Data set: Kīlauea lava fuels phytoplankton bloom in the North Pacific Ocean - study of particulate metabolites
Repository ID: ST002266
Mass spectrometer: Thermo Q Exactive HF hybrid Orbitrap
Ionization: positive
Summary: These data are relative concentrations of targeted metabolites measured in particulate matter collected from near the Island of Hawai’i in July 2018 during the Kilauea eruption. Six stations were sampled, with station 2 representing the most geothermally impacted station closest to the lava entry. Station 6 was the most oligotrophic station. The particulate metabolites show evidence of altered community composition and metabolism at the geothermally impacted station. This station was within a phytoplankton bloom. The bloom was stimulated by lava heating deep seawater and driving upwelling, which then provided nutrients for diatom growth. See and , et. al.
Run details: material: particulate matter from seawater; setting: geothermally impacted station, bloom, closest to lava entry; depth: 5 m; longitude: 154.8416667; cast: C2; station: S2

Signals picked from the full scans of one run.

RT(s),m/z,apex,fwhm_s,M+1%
335,157.0858,4.8e4,2,-
335,489.2687,3.9e4,2,-
335,99.0140,4.8e4,4,-
336,386.2385,8.5e4,2,63
337,156.9906,2.4e5,2,-
338,339.1580,8.8e4,3,-
338,296.1411,3.9e4,2,-
338,95.0496,5.9e5,4,-
338,99.0141,5.4e4,7,-
338,222.5881,5.3e4,12,-
339,111.0205,5.7e5,4,-
339,623.4369,7.5e4,2,-
339,401.2621,6.2e4,2,-
339,111.5221,4.8e4,4,-
340,156.9906,2.5e5,5,-
340,111.5378,5.2e4,7,-
340,249.0951,5.1e4,2,-
340,157.0858,4.7e4,8,-
341,839.5364,1.8e5,2,45
341,144.0429,1.2e5,328,-
341,111.5220,6.0e4,2,-
342,453.3437,1.0e5,3,-
342,439.2454,5.7e4,3,66
342,120.0238,2.4e5,67,-
343,94.5461,1.3e5,13,-
344,408.2517,7.3e4,2,-
344,341.1958,6.4e4,2,-
344,157.0858,4.2e4,3,-
346,111.0205,6.1e5,1,-
346,156.9906,2.4e5,2,-
346,111.5220,4.8e4,5,-
346,99.0140,4.7e4,2,-
347,123.0458,1.1e5,4,-
347,292.7227,6.3e4,2,-
347,111.0205,5.8e5,2,-
347,111.5379,5.1e4,13,-
348,111.5221,5.7e4,2,-
348,111.0205,5.6e5,3,-
348,156.9906,2.5e5,3,-
348,157.0859,4.7e4,6,-
349,222.5871,5.8e4,10,-
350,123.0458,1.1e5,3,-
351,156.9906,2.5e5,4,-
351,218.2114,7.5e4,58,-
351,430.2648,4.4e4,2,-
351,350.2537,4.0e4,2,-
352,94.5461,1.3e5,8,-
352,190.0581,4.6e4,11,-
352,95.0496,5.1e5,4,-
352,188.5634,2.1e5,5,-
353,291.1801,5.8e4,2,-
353,148.1058,4.1e4,5,-
353,207.1430,5.4e4,3,-
353,273.1695,4.5e4,2,-
353,213.1485,3.7e4,4,-
353,111.0205,6.2e5,4,-
353,123.0458,1.3e5,4,-
353,111.5221,5.2e4,9,-
354,173.9594,4.3e4,93,-
354,99.0140,4.5e4,4,-
354,342.1699,4.1e4,6,-
354,95.0496,5.3e5,2,-
356,297.1883,4.0e4,4,-
356,95.0496,5.4e5,1,-
357,362.2537,7.0e4,3,-
357,99.0140,4.7e4,3,-
358,442.2590,4.2e4,2,-
358,452.2778,3.8e4,2,-
358,111.0205,6.0e5,5,-
358,157.0859,4.4e4,9,-
359,95.0496,5.2e5,6,-
359,156.9906,2.4e5,1,-
359,453.3436,3.6e5,2,35
359,475.3256,8.6e4,3,-
359,111.5218,4.7e4,2,-
359,545.8002,1.5e5,3,58
359,123.0458,1.2e5,16,-
359,426.2962,6.5e4,4,36
359,227.1753,4.5e4,2,-
359,99.0140,4.1e4,3,-
359,227.1276,4.1e4,3,-
360,214.9861,3.9e4,17,-
362,157.0858,3.8e4,9,-
362,111.0205,5.8e5,2,-
362,412.3170,1.2e5,3,28
362,358.1649,1.1e5,3,-
363,94.5460,1.3e5,10,-
363,111.0205,5.8e5,3,-
364,264.1169,1.2e5,3,-
364,95.0496,5.0e5,4,-
364,207.1240,1.7e5,3,-
364,474.2912,3.8e4,2,-
366,188.5633,2.0e5,4,-
366,169.0088,7.1e4,152,-
366,340.1896,5.8e4,2,-
366,102.0425,4.0e4,26,-
366,214.9861,3.9e4,10,-
367,99.0140,4.7e4,4,-
367,156.9906,2.5e5,2,-
367,197.0196,3.9e4,2,-
368,861.5200,5.1e4,2,-
369,156.9906,2.5e5,3,-
370,111.0205,5.1e5,2,-
370,99.0140,4.1e4,2,-
371,349.2648,6.2e4,3,-
371,222.5881,5.1e4,2,-
372,111.0205,5.7e5,2,-
372,197.0201,4.4e4,5,-
372,188.5634,1.9e5,6,-
372,94.5461,1.2e5,5,-
373,111.0205,5.9e5,4,-
373,111.5221,6.0e4,18,-
373,340.1895,4.7e4,3,-
374,156.9906,2.5e5,5,-
374,236.1645,1.8e5,3,20
374,274.0895,4.0e4,8,-
374,95.0496,4.9e5,5,-
374,222.5864,5.8e4,11,-
374,111.5380,5.1e4,15,-
374,99.0141,4.3e4,3,-
375,94.5461,1.4e5,3,-
375,95.0496,4.7e5,2,-
375,149.0233,3.2e5,15,-
375,188.5633,1.8e5,2,-
376,99.0140,4.3e4,3,-
376,214.9854,4.2e4,5,-
376,240.1389,5.1e4,56,-
376,157.0858,4.3e4,4,-
376,172.9960,4.2e4,3,-
376,201.1305,1.1e5,58,-
376,197.0200,4.8e4,4,-
376,349.2647,3.7e4,2,-
377,426.2962,7.6e4,2,-
377,222.5865,5.7e4,5,-
378,111.0204,5.5e5,2,-
378,95.0496,4.4e5,2,-
378,588.4098,7.8e4,3,35
378,99.0140,4.5e4,4,-
378,566.4278,6.3e5,3,37
378,283.7174,2.9e5,2,35
378,185.1170,4.7e4,6,-
379,583.4544,4.1e4,2,-
379,95.0496,4.6e5,4,-
379,323.1278,5.2e4,3,-
379,111.0236,3.9e4,5,-
379,361.1969,7.4e4,3,-
379,203.1277,5.2e4,2,-
379,162.0675,3.9e4,2,-
380,360.1905,6.3e4,3,-
380,359.1841,4.4e4,2,-
380,222.5883,4.4e4,2,-
381,156.9906,2.8e5,13,-
382,188.5634,2.1e5,7,-
382,197.0200,4.0e4,3,-
382,94.5458,1.5e5,4,-
382,198.1488,3.6e5,3,10
382,216.1594,2.3e5,3,12
382,170.1538,8.0e4,2,-
382,99.0140,4.3e4,4,-
382,135.1169,3.7e4,4,-
382,152.1433,3.7e4,2,-
383,261.2172,4.5e4,2,-
383,197.0199,4.1e4,3,-
383,296.1411,6.0e4,2,-
383,123.0458,1.3e5,13,-
384,111.0205,7.0e5,9,-
386,494.2320,6.7e4,3,-
386,103.0344,3.9e4,30,-
387,99.0141,4.4e4,3,-
387,157.0858,3.9e4,10,-
387,500.3066,4.5e4,2,-
387,496.1808,4.3e4,3,-
388,197.0201,4.3e4,4,-
388,95.0496,3.7e5,2,-
388,102.0425,4.4e4,19,-
388,99.0140,4.2e4,3,-
389,202.1434,5.9e4,52,-
389,197.0199,5.0e4,2,-
389,713.0665,3.8e4,41,-
390,111.0205,6.3e5,5,-
391,218.1570,2.8e5,59,-
391,94.5460,1.8e5,11,-
391,440.3120,4.4e5,3,27
391,188.5633,1.9e5,4,-
391,99.0141,5.2e4,5,-
391,153.1273,4.8e4,4,-
391,95.0496,4.4e5,3,-
391,149.0233,3.1e5,9,-
392,111.5222,6.0e4,15,-
392,202.1801,4.8e4,2,-
393,341.2434,5.2e4,2,-
393,197.0200,4.9e4,7,-
393,111.0205,6.0e5,7,-
393,201.1461,7.1e4,56,-
394,168.0161,5.2e5,573,-
394,188.5633,2.0e5,3,-
394,340.1896,2.7e5,3,19
394,156.9906,2.5e5,3,-
394,195.9935,2.0e5,554,-
394,508.2478,9.8e4,3,-
394,293.1747,7.3e4,3,-
394,214.9861,5.3e4,21,-
395,216.0804,9.4e4,3,-
395,382.2436,7.7e4,3,-
395,387.1989,5.5e4,2,-
395,219.1604,4.7e4,6,-
395,169.0087,7.5e4,27,-
395,111.5380,6.5e4,5,-
395,95.0496,4.3e5,8,-
396,157.0858,3.8e4,2,-
396,99.0140,3.9e4,2,-
397,222.5877,5.2e4,2,-
397,542.3802,3.9e4,4,-
397,200.0327,5.9e4,193,-
397,111.5220,5.5e4,6,-
398,111.0206,5.9e5,4,-
399,265.1231,6.8e4,2,-
400,149.0233,3.0e5,13,-
400,156.9906,2.4e5,5,-
401,111.0205,6.1e5,4,-
401,168.0098,8.0e4,295,-
401,99.0140,3.9e4,2,-
402,343.2115,8.5e4,2,-
402,200.1644,5.1e4,7,-
402,104.1074,3.7e4,164,-
402,95.0496,3.5e5,2,-
402,149.0960,4.0e4,6,-
402,351.2503,3.8e4,3,-
402,679.5116,5.1e5,2,40
402,359.2328,9.1e4,3,55
402,701.4936,7.7e4,3,27
402,696.5380,4.3e4,2,-
403,111.0205,5.6e5,3,-
403,770.8871,1.2e5,3,105
403,205.0859,7.6e4,3,-
403,156.9906,2.8e5,7,-
403,373.2220,4.2e4,3,-
404,99.0139,6.8e4,2,-
404,141.9834,6.1e4,23,-
404,95.0496,3.7e5,3,-
405,426.2697,1.6e5,3,23
405,111.5222,6.0e4,15,-
405,424.3169,4.2e4,7,-
405,431.2251,3.9e4,2,-
405,281.1383,3.9e4,3,-
406,188.5633,2.3e5,12,-
406,197.0200,5.9e4,10,-
407,222.5850,6.0e4,7,-
407,209.2012,4.3e4,37,-
408,111.0205,5.8e5,6,-
408,99.0140,4.3e4,5,-
409,197.0200,5.6e4,2,-
411,102.0257,5.2e4,41,-
413,156.9906,2.5e5,3,-
413,188.5633,1.8e5,8,-
413,124.0451,4.4e4,3,-
413,172.0377,4.9e4,99,-
414,304.6902,3.9e4,9,-
414,197.0199,5.2e4,6,-
414,470.2961,1.8e5,3,29
414,135.0963,4.2e4,2,-
415,134.0903,1.3e5,2,-
415,133.0840,1.3e5,3,-
415,141.9833,5.7e4,5,-
415,300.1723,3.8e4,3,-
415,301.1787,5.5e4,3,-
416,102.0425,5.1e4,12,-
417,222.5853,6.0e4,6,-
417,156.9906,2.5e5,2,-
417,163.0753,1.2e5,4,-
417,261.1096,7.4e4,4,-
417,99.0140,6.0e4,5,-
417,197.0200,4.9e4,5,-
418,169.0087,7.1e4,17,-
418,141.9833,5.1e4,4,-
418,188.5633,1.9e5,2,-
418,181.1222,6.1e4,4,-
419,227.1277,1.3e5,3,-
420,396.8015,3.3e5,3,37
420,373.1276,3.9e4,24,-
420,156.9906,2.5e5,2,-
421,149.0233,2.9e5,19,-
421,111.0205,6.2e5,9,-
421,513.3245,5.9e4,4,-
421,190.0582,4.4e4,11,-
421,151.0051,4.3e4,4,-
422,141.9833,6.2e4,3,-
422,514.3221,2.8e5,2,21
422,188.5633,2.0e5,3,-
422,192.1382,1.3e5,3,19
423,111.0205,6.3e5,3,-
423,454.3276,5.8e4,5,-
423,157.0856,4.2e4,7,-
424,197.0200,5.8e4,4,-
424,99.0141,5.7e4,5,-
424,141.9833,5.4e4,4,-
424,156.9906,2.5e5,6,-
424,102.0420,6.4e4,3,-
424,163.0753,1.2e5,4,-
425,261.1097,1.1e5,3,-
425,239.1277,1.0e5,3,-
425,246.2427,9.5e4,6,-
425,200.9912,6.6e4,77,-
426,188.5634,2.1e5,5,-
426,124.0421,1.8e5,3,16
426,102.0258,4.8e4,22,-
427,456.2745,3.8e5,3,29
427,297.2061,8.3e4,3,-
427,214.9861,5.4e4,38,-
427,193.0626,3.7e4,13,-
427,95.5460,4.3e4,6,-
427,156.9906,2.4e5,4,-
428,110.0090,4.1e4,71,-
428,111.5411,3.0e5,211,-
428,558.3486,2.8e5,3,26
428,99.0140,4.3e4,3,-
428,241.1797,3.9e4,13,-
429,148.1058,1.4e5,3,-
429,223.1378,1.1e5,3,-
429,102.0917,8.5e4,8,-
429,188.5633,1.7e5,3,-
430,102.0423,4.9e4,18,-
430,95.0443,3.6e5,113,-
431,188.5633,1.8e5,1,-
431,315.1579,4.2e4,2,-
432,111.0205,6.4e5,8,-
432,637.3071,4.5e4,2,-
433,103.0343,4.0e4,9,-
433,111.0205,6.5e5,2,-
433,253.1433,5.5e4,3,-
434,602.3746,2.0e5,2,34
434,303.8837,1.1e5,1,-
434,188.5633,2.2e5,12,-
434,102.0916,8.1e4,4,-
434,252.1568,7.9e4,3,-
434,166.1589,5.6e4,3,-
434,199.1328,4.6e4,3,-
435,212.1644,7.9e5,3,13
435,230.1750,5.9e5,3,12
435,184.1696,8.5e4,3,-
435,275.2330,7.3e4,2,-
435,217.1434,7.2e4,3,-
435,169.0753,4.7e4,2,-
435,169.0170,4.7e4,145,-
435,149.1325,3.9e4,3,-
435,337.1433,6.8e4,3,-
435,99.0140,4.5e4,4,-
435,194.0594,4.3e4,74,-
435,90.0089,4.0e4,14,-
436,158.1539,1.5e5,21,-
436,197.0198,5.2e4,3,-
436,209.0596,4.5e4,3,-
436,300.1056,4.1e4,40,-
436,156.9906,2.6e5,6,-
436,95.0496,3.4e5,32,-
436,170.4693,5.0e4,2,-
437,156.9905,2.4e5,6,-
437,197.0199,5.4e4,6,-
437,287.1405,4.3e4,4,-
438,171.0344,7.2e5,360,-
438,209.0766,7.2e4,17,-
439,646.4008,1.1e5,3,42
440,99.0140,4.0e4,4,-
441,342.2638,1.0e5,3,19
441,102.0916,8.3e4,5,-
442,194.0097,4.0e4,55,-
442,223.0634,4.4e4,3,-
442,356.2794,3.7e4,3,-
443,94.5459,3.0e5,119,-
443,191.1065,4.7e4,3,-
443,690.4268,6.3e4,2,-
443,181.0716,4.2e4,9,-
443,319.2114,4.2e4,2,-
443,99.0139,4.2e4,2,-
444,199.5655,5.5e4,23,-
444,216.1957,3.0e5,3,12
445,171.0056,2.2e5,544,-
445,102.0917,8.2e4,15,-
445,198.1852,7.3e4,4,-
445,156.9906,3.6e5,5,-
445,111.5221,7.6e4,12,-
445,141.9834,7.0e4,9,-
445,102.0421,5.4e4,5,-
446,99.0141,5.3e4,1,-
446,185.1535,4.6e4,3,-
447,169.0087,7.3e4,30,-
447,344.2067,6.7e4,3,-
448,220.0787,9.3e4,16,-
448,295.1503,8.3e4,25,-
449,111.0206,7.5e5,2,-
449,222.5838,6.3e4,14,-
449,260.1132,1.0e5,47,-
450,156.9906,4.7e5,4,-
450,215.9799,3.9e5,100,-
450,174.9534,3.8e5,581,-
450,158.9860,1.9e5,13,-
450,227.9827,1.9e5,598,-
450,198.0171,6.7e4,68,-
450,99.0141,6.2e4,2,-
450,173.9597,4.5e4,42,-
